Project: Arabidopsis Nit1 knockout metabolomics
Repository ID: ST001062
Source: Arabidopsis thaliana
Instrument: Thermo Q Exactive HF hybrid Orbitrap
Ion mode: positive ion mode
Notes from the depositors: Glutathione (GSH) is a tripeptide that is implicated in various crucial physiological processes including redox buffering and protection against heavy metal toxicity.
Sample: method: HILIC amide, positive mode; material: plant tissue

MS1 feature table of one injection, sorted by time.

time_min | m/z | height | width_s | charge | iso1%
6.04 | 388.124 | 1.4e6 | 4 | - | -
6.05 | 387.140 | 1.2e6 | 2 | - | -
6.06 | 502.193 | 7.8e6 | 2 | 1 | 28
6.06 | 88.076 | 6.7e6 | 6 | - | -
6.06 | 523.122 | 5.6e6 | 3 | 1 | 27
6.06 | 367.169 | 3.7e6 | 3 | 1 | 22
6.06 | 507.148 | 3.7e6 | 3 | 1 | 28
6.06 | 530.225 | 2.1e6 | 2 | 1 | 30
6.06 | 84.045 | 1.9e6 | 4 | - | -
6.06 | 684.251 | 1.8e6 | 2 | 1 | 36
6.06 | 529.204 | 1.6e6 | 2 | - | -
6.06 | 219.116 | 1.5e6 | 3 | 1 | 13
6.06 | 543.221 | 1.4e6 | 4 | - | -
6.07 | 100.076 | 8.2e6 | 10 | - | -
6.07 | 132.102 | 1.3e6 | 4 | - | -
6.07 | 221.104 | 1.0e6 | 3 | 1 | 19
6.08 | 325.104 | 2.3e6 | 3 | 1 | 15
6.08 | 379.043 | 1.3e6 | 5 | 1 | 18
6.08 | 160.133 | 1.3e6 | 3 | 1 | 7
6.09 | 516.181 | 1.2e6 | 3 | 1 | 28
6.10 | 88.076 | 6.7e6 | 2 | - | -
6.10 | 355.187 | 5.0e6 | 2 | 1 | 18
6.10 | 465.187 | 2.0e6 | 3 | 1 | 28
6.10 | 393.143 | 1.5e6 | 2 | 1 | 16
6.10 | 377.169 | 1.2e6 | 2 | - | -
6.10 | 348.275 | 1.1e6 | 3 | 1 | 19
6.10 | 360.166 | 1.1e6 | 4 | 1 | 18
6.11 | 262.119 | 2.6e6 | 3 | 1 | 12
6.11 | 568.261 | 1.5e6 | 2 | 1 | 26
6.11 | 207.138 | 1.1e6 | 3 | 1 | 15
6.12 | 472.161 | 4.6e6 | 5 | 1 | 26
6.12 | 170.093 | 2.6e6 | 3 | 1 | 7
6.12 | 540.128 | 1.8e6 | 5 | 1 | 28
6.12 | 334.150 | 1.3e6 | 2 | - | -
6.12 | 481.205 | 1.2e6 | 2 | 1 | 21
6.12 | 323.118 | 1.2e6 | 4 | 1 | 19
6.12 | 340.143 | 1.0e6 | 2 | - | -
6.12 | 333.156 | 2.7e6 | 3 | 1 | 16
6.14 | 490.229 | 2.2e6 | 2 | 1 | 24
6.14 | 156.113 | 2.1e6 | 3 | - | -
